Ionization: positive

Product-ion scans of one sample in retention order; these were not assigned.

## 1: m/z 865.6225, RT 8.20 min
> 801.618 0.006
> 861.667 0.012
> 862.676 0.007
> 865.623 1.000

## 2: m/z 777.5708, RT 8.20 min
> 773.619 0.011
> 774.619 0.006
> 777.571 1.000

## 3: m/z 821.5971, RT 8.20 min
> 817.647 0.010
> 821.597 1.000

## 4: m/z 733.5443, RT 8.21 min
> 733.545 1.000

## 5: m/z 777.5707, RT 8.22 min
> 773.619 0.012
> 774.617 0.006
> 777.571 1.000

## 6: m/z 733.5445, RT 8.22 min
> 733.544 1.000
> 733.907 0.005

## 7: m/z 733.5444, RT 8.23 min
> 730.595 0.006
> 733.545 1.000

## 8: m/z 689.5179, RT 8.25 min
> 689.518 1.000
> 689.870 0.011
> 689.959 0.006

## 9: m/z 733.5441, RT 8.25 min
> 733.544 1.000

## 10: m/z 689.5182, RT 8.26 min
> 689.518 1.000
> 689.870 0.012
> 689.961 0.007

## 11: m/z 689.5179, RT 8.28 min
> 689.518 1.000

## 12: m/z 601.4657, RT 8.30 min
> 601.466 1.000
> 601.793 0.012
> 601.879 0.008

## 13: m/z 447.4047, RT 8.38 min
> 85.101 0.075
> 89.059 0.522
> 107.070 0.054
> 133.085 0.397
> 151.096 0.058
> 177.112 0.164
> 195.122 0.734
> 196.126 0.059
> 341.341 0.055
> 447.405 1.000

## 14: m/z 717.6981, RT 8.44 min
> 89.058 0.052
> 107.070 0.308
> 117.090 0.041
> 359.351 1.000
> 360.354 0.348
> 715.531 0.042

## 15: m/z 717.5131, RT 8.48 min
> 89.060 0.009
> 345.207 0.007
> 350.321 0.007
> 405.291 0.006
> 408.357 0.007
> 713.502 0.009
> 714.514 0.014
> 715.509 0.019
> 715.554 0.021
> 717.512 1.000

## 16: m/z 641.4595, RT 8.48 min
> 89.054 0.024
> 253.168 0.022
> 282.269 0.021
> 371.228 0.028
> 408.356 0.021
> 618.283 0.021
> 623.521 0.022
> 638.503 0.041
> 639.474 0.051
> 641.461 1.000

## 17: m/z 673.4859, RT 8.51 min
> 117.090 0.016
> 227.125 0.014
> 369.227 0.012
> 387.238 0.014
> 653.492 0.016
> 670.499 0.018
> 671.447 0.013
> 671.503 0.019
> 671.948 0.010
> 673.486 1.000

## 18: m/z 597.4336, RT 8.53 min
> 296.260 0.034
> 301.059 0.023
> 339.298 0.025
> 356.175 0.029
> 407.374 0.025
> 579.485 0.023
> 593.962 0.023
> 595.398 0.036
> 595.444 0.034
> 597.434 1.000

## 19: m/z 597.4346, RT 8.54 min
> 111.112 0.027
> 240.236 0.056
> 282.277 0.069
> 283.280 0.044
> 317.166 0.029
> 579.557 0.045
> 594.440 0.029
> 595.392 0.038
> 595.543 0.058
> 597.436 1.000

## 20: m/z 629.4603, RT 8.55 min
> 123.043 0.011
> 211.091 0.013
> 283.264 0.017
> 368.328 0.040
> 441.376 0.009
> 445.335 0.009
> 626.480 0.017
> 626.732 0.017
> 627.470 0.041
> 629.460 1.000

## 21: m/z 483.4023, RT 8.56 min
> 90.061 0.041
> 147.112 0.033
> 149.147 0.041
> 182.027 0.036
> 198.144 0.038
> 225.156 0.041
> 356.931 0.042
> 443.286 0.033
> 481.232 0.057
> 483.405 1.000

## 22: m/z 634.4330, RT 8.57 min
> 155.103 0.095
> 211.096 0.107
> 282.273 0.085
> 377.235 0.099
> 409.207 0.101
> 445.344 0.093
> 631.453 0.101
> 631.486 0.159
> 632.435 0.107
> 634.426 1.000

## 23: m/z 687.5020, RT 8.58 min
> 178.173 0.018
> 253.127 0.017
> 283.283 0.016
> 355.236 0.016
> 371.365 0.017
> 656.438 0.017
> 684.484 0.028
> 685.473 0.032
> 685.507 0.042
> 687.500 1.000

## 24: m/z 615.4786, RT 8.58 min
> 147.117 0.036
> 411.365 0.051
> 424.364 0.071
> 429.384 0.067
> 475.996 0.038
> 612.415 0.467
> 612.915 0.369
> 613.415 0.189
> 613.475 0.122
> 615.481 1.000

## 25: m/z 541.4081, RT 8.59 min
> 147.105 0.010
> 159.078 0.012
> 255.170 0.016
> 269.202 0.010
> 282.270 0.013
> 283.278 0.013
> 538.892 0.013
> 539.288 0.016
> 539.437 0.121
> 541.406 1.000

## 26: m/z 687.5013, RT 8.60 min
> 132.078 0.024
> 149.134 0.023
> 295.186 0.025
> 352.215 0.024
> 684.459 0.029
> 684.546 0.040
> 685.456 0.028
> 685.516 0.038
> 685.776 0.028
> 687.502 1.000

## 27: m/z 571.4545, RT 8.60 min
> 117.085 0.031
> 133.085 0.051
> 165.071 0.031
> 199.121 0.039
> 317.178 0.035
> 319.183 0.088
> 568.390 0.173
> 568.891 0.108
> 569.401 0.078
> 571.453 1.000

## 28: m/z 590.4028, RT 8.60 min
> 133.082 0.075
> 265.171 0.048
> 309.326 0.100
> 310.308 0.059
> 397.357 0.054
> 587.436 0.198
> 587.497 0.069
> 588.418 0.058
> 588.468 0.089
> 590.401 1.000

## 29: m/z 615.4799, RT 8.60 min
> 175.134 0.137
> 229.925 0.110
> 243.935 0.101
> 245.935 0.137
> 289.943 0.098
> 612.419 0.240
> 612.917 0.292
> 613.412 0.189
> 613.469 0.491
> 615.481 1.000

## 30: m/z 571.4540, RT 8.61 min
> 318.181 0.046
> 319.191 0.078
> 381.339 0.036
> 540.909 0.037
> 568.386 0.361
> 568.888 0.252
> 569.396 0.101
> 569.432 0.070
> 569.884 0.059
> 571.454 1.000

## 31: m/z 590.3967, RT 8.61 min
> 89.058 0.159
> 254.148 0.207
> 282.281 0.266
> 395.418 0.110
> 445.371 0.124
> 587.427 0.283
> 587.504 0.166
> 588.421 0.152
> 588.581 0.200
> 590.404 1.000

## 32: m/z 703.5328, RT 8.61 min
> 117.091 0.076
> 396.344 0.043
> 583.467 0.050
> 699.503 0.061
> 700.521 0.150
> 701.329 0.134
> 701.425 0.042
> 701.458 0.080
> 701.503 0.155
> 703.532 1.000

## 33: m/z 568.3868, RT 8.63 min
> 206.147 0.091
> 264.165 0.097
> 310.310 0.126
> 383.325 0.121
> 384.342 0.116
> 557.430 0.094
> 565.437 0.094
> 566.519 0.108
> 566.554 0.126
> 568.388 1.000

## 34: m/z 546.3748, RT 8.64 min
> 133.086 0.089
> 137.099 0.057
> 206.020 0.072
> 311.284 0.055
> 394.410 0.060
> 535.387 0.067
> 543.495 0.069
> 544.405 0.089
> 544.496 0.119
> 546.371 1.000

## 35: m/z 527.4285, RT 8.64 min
> 177.116 0.093
> 178.115 0.052
> 405.223 0.054
> 422.389 0.062
> 524.362 0.341
> 524.860 0.179
> 525.365 0.241
> 525.510 0.066
> 525.856 0.067
> 527.428 1.000

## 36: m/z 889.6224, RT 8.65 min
> 227.199 0.026
> 228.202 0.011
> 689.450 0.008
> 885.661 0.023
> 886.043 0.006
> 886.646 0.010
> 886.684 0.010
> 887.642 0.009
> 889.624 1.000

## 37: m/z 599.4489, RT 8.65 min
> 280.260 0.021
> 282.279 0.052
> 341.313 0.021
> 395.362 0.022
> 579.545 0.040
> 580.556 0.020
> 596.454 0.033
> 597.456 0.025
> 597.558 0.022
> 599.449 1.000

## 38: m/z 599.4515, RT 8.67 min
> 149.140 0.030
> 341.324 0.029
> 411.355 0.042
> 596.409 0.059
> 596.446 0.033
> 596.478 0.029
> 596.550 0.032
> 597.471 0.055
> 597.551 0.034
> 599.450 1.000

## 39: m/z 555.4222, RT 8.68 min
> 89.062 0.026
> 195.807 0.034
> 214.146 0.029
> 264.264 0.026
> 287.199 0.027
> 403.232 0.026
> 535.495 0.029
> 553.410 0.025
> 553.458 0.029
> 555.420 1.000

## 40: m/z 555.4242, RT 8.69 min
> 89.061 0.028
> 108.085 0.015
> 157.120 0.016
> 201.095 0.014
> 215.143 0.017
> 315.226 0.024
> 553.347 0.024
> 553.431 0.015
> 553.461 0.019
> 555.422 1.000

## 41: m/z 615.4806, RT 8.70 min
> 190.904 0.029
> 212.914 0.031
> 225.931 0.043
> 243.940 0.045
> 245.930 0.029
> 265.944 0.038
> 289.938 0.038
> 612.458 0.065
> 613.465 0.074
> 615.478 1.000

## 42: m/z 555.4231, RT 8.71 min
> 133.080 0.027
> 137.136 0.028
> 215.188 0.037
> 265.144 0.031
> 323.160 0.031
> 447.303 0.050
> 534.481 0.049
> 552.482 0.030
> 553.300 0.025
> 555.421 1.000

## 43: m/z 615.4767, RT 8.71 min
> 166.129 0.099
> 245.939 0.133
> 269.938 0.089
> 289.950 0.087
> 410.349 0.089
> 453.280 0.087
> 612.479 0.150
> 613.396 0.158
> 613.464 0.203
> 615.478 1.000

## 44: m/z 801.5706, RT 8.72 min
> 89.059 0.006
> 227.197 0.012
> 228.211 0.010
> 369.351 0.007
> 601.388 0.024
> 797.632 0.007
> 798.572 0.006
> 798.625 0.011
> 799.595 0.013
> 801.571 1.000

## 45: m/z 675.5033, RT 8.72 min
> 241.103 0.122
> 394.347 0.192
> 601.466 0.292
> 643.478 1.000
> 644.435 0.122
> 644.481 0.389
> 645.481 0.204
> 672.528 0.112
> 673.520 0.265
> 675.502 0.684

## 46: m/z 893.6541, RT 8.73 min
> 175.131 0.064
> 184.071 0.117
> 277.206 0.048
> 405.247 0.057
> 540.359 0.050
> 651.536 0.050
> 889.621 0.200
> 890.642 0.175
> 891.574 0.086
> 893.656 1.000

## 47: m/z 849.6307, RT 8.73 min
> 215.144 0.044
> 262.194 0.052
> 790.558 0.061
> 790.882 0.064
> 845.597 1.000
> 846.079 0.061
> 846.597 0.833
> 847.611 0.200
> 847.700 0.060
> 849.626 0.981

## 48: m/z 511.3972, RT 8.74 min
> 101.094 0.036
> 283.123 0.023
> 293.148 0.029
> 299.268 0.023
> 382.248 0.025
> 463.399 0.026
> 508.580 0.051
> 509.464 0.025
> 509.547 0.027
> 511.399 1.000

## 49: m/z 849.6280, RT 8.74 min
> 117.090 0.026
> 266.155 0.025
> 570.337 0.024
> 845.594 0.241
> 845.673 0.054
> 846.595 0.365
> 846.678 0.029
> 847.319 0.024
> 847.609 0.071
> 849.633 1.000

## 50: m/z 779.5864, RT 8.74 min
> 199.168 0.045
> 227.199 1.000
> 228.200 0.086
> 229.202 0.066
> 368.326 0.042
> 609.458 0.048
> 775.843 0.052
> 776.693 0.041
> 777.573 0.331

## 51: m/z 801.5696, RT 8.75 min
> 227.200 0.015
> 228.204 0.007
> 601.395 0.014
> 635.483 0.008
> 637.480 0.006
> 797.573 0.006
> 797.635 0.007
> 798.616 0.011
> 799.564 0.010
> 801.571 1.000

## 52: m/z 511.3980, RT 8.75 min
> 128.153 0.038
> 137.121 0.039
> 143.069 0.038
> 254.290 0.060
> 310.305 0.047
> 321.249 0.039
> 492.424 0.054
> 509.319 0.070
> 509.401 0.039
> 511.398 1.000

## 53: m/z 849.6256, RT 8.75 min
> 195.151 0.060
> 254.145 0.039
> 291.218 0.047
> 845.086 0.078
> 845.600 0.411
> 845.677 0.070
> 846.081 0.054
> 846.593 0.310
> 847.595 0.151
> 849.628 1.000

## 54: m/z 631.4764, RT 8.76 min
> 211.099 0.077
> 310.319 0.077
> 521.336 0.084
> 557.444 0.252
> 558.440 0.169
> 599.454 1.000
> 600.450 0.290
> 629.393 0.090
> 629.494 0.123
> 631.475 0.845

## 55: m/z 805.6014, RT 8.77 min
> 635.461 0.036
> 801.568 0.538
> 802.571 0.618
> 803.578 0.154
> 803.643 0.027
> 805.602 1.000

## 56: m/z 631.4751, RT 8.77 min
> 285.202 0.134
> 521.337 0.130
> 557.441 0.293
> 599.447 1.000
> 600.459 0.242
> 601.454 0.110
> 617.453 0.237
> 628.490 0.327
> 629.482 0.344
> 631.471 0.611

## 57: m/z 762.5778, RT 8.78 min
> 558.374 0.041
> 758.546 1.000
> 759.550 0.792
> 760.553 0.196
> 762.576 0.879

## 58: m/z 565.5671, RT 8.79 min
> 254.221 0.099
> 281.296 0.413
> 282.280 0.964
> 283.279 0.207
> 299.303 0.117
> 310.311 1.000
> 311.311 0.323
> 562.570 0.191
> 563.567 0.144
> 565.568 0.663

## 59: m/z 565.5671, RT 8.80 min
> 281.296 0.231
> 282.279 1.000
> 283.281 0.142
> 299.305 0.133
> 309.324 0.115
> 310.308 0.728
> 311.310 0.193
> 562.569 0.106
> 563.360 0.150
> 565.570 0.777

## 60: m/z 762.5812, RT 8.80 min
> 320.682 0.041
> 367.212 0.058
> 379.356 0.053
> 533.292 0.043
> 758.548 1.000
> 758.987 0.058
> 759.550 0.863
> 760.554 0.354
> 760.827 0.054
> 762.575 0.976
